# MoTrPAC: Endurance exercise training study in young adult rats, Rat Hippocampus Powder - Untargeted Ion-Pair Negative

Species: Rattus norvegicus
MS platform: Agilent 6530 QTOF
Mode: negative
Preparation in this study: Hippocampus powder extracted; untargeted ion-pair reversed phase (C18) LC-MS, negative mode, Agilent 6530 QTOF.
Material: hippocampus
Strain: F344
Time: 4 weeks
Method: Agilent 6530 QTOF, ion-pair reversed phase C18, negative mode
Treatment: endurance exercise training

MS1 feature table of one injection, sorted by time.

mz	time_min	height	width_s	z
1067.914	7.00	1.4e3	7	-
602.928	7.00	1.1e3	5	-
1087.958	7.00	9.9e2	6	-
841.978	7.00	9.4e2	7	-
378.935	7.02	2.5e3	9	-
624.904	7.02	2.2e3	7	-
512.911	7.02	2.0e3	6	-
506.894	7.02	2.0e3	6	-
618.887	7.02	2.0e3	5	-
730.877	7.02	1.5e3	6	-
438.955	7.02	1.3e3	6	-
752.863	7.02	1.2e3	6	-
476.913	7.02	1.1e3	5	-
1037.930	7.03	1.8e3	14	-
608.958	7.03	1.1e3	6	-
864.849	7.03	9.8e2	4	-
611.146	7.05	1.5e3	15	-
362.987	7.05	1.4e3	3	-
341.005	7.05	1.1e3	11	-
537.102	7.05	1.0e3	7	-
498.892	7.05	9.0e2	5	-
496.961	7.07	1.9e3	6	-
550.114	7.08	1.4e3	7	-
672.259	7.10	1.7e3	6	-
229.012	7.13	3.4e3	13	-
928.116	7.13	2.2e3	5	-
1032.188	7.13	1.6e3	3	-
243.027	7.13	1.6e3	5	-
991.163	7.13	1.5e3	5	-
1108.116	7.13	1.1e3	14	-
686.159	7.13	9.2e2	15	-
914.100	7.15	3.2e3	4	1
1010.211	7.15	2.5e3	5	1
818.058	7.15	2.2e3	8	-
894.050	7.15	2.2e3	7	-
722.059	7.15	1.8e3	9	-
347.102	7.15	1.8e3	6	-
856.098	7.15	1.3e3	11	-
985.137	7.15	1.1e3	4	-
270.931	7.15	9.5e2	17	-
328.938	7.17	1.9e3	8	-
468.130	7.17	1.8e3	9	-
1086.135	7.17	1.6e3	10	-
1016.643	7.17	1.4e3	8	-
832.099	7.17	1.2e3	7	-
1071.627	7.17	8.9e2	6	-
1131.614	7.17	8.9e2	6	-
601.078	7.18	3.3e3	7	-
638.025	7.18	3.2e3	10	1
766.086	7.18	1.9e3	9	-
603.048	7.18	1.4e3	8	-
652.046	7.18	1.3e3	8	-
699.081	7.18	1.3e3	10	-
798.027	7.18	1.1e3	9	-
319.044	7.18	9.9e2	9	-
612.569	7.18	9.2e2	8	-
1012.631	7.20	2.8e3	7	2
954.614	7.20	2.2e3	8	2
783.064	7.20	1.3e3	11	-
908.136	7.20	1.2e3	6	-
812.042	7.20	1.1e3	7	-
880.030	7.20	1.1e3	11	-
1131.237	7.20	9.1e2	5	-
576.032	7.22	3.6e3	9	-
982.151	7.22	2.4e3	9	1
820.092	7.22	1.7e3	10	-
700.076	7.22	1.6e3	9	-
778.041	7.22	1.4e3	8	-
601.579	7.22	1.2e3	8	-
408.012	7.22	1.1e3	6	-
809.154	7.22	1.1e3	9	1
1015.637	7.23	3.5e3	8	-
952.136	7.23	2.1e3	5	-
746.109	7.23	2.1e3	9	-
1064.625	7.23	1.9e3	7	2
1016.139	7.23	1.9e3	10	1
951.604	7.23	1.7e3	6	-
612.069	7.23	1.3e3	9	-
880.037	7.23	1.3e3	13	-
655.995	7.23	1.1e3	6	-
826.109	7.23	1.0e3	8	-
730.088	7.23	1.0e3	8	-
718.020	7.23	8.9e2	9	-
720.053	7.25	4.1e3	11	-
698.078	7.25	3.8e3	10	-
802.027	7.25	1.6e3	11	-
804.043	7.25	1.4e3	7	-
962.597	7.25	1.2e3	7	2
674.338	7.25	1.1e3	5	-
842.074	7.25	9.6e2	10	-
726.041	7.27	2.7e3	6	-
196.030	7.27	2.1e3	7	-
902.090	7.27	1.0e3	12	-
966.097	7.27	9.7e2	18	-
146.046	7.27	9.0e2	14	-
508.108	7.28	2.4e3	5	-
1064.070	7.28	1.2e3	7	-
1041.066	7.28	9.0e2	5	-
322.045	7.30	4.0e3	11	-
944.113	7.30	3.7e3	7	1
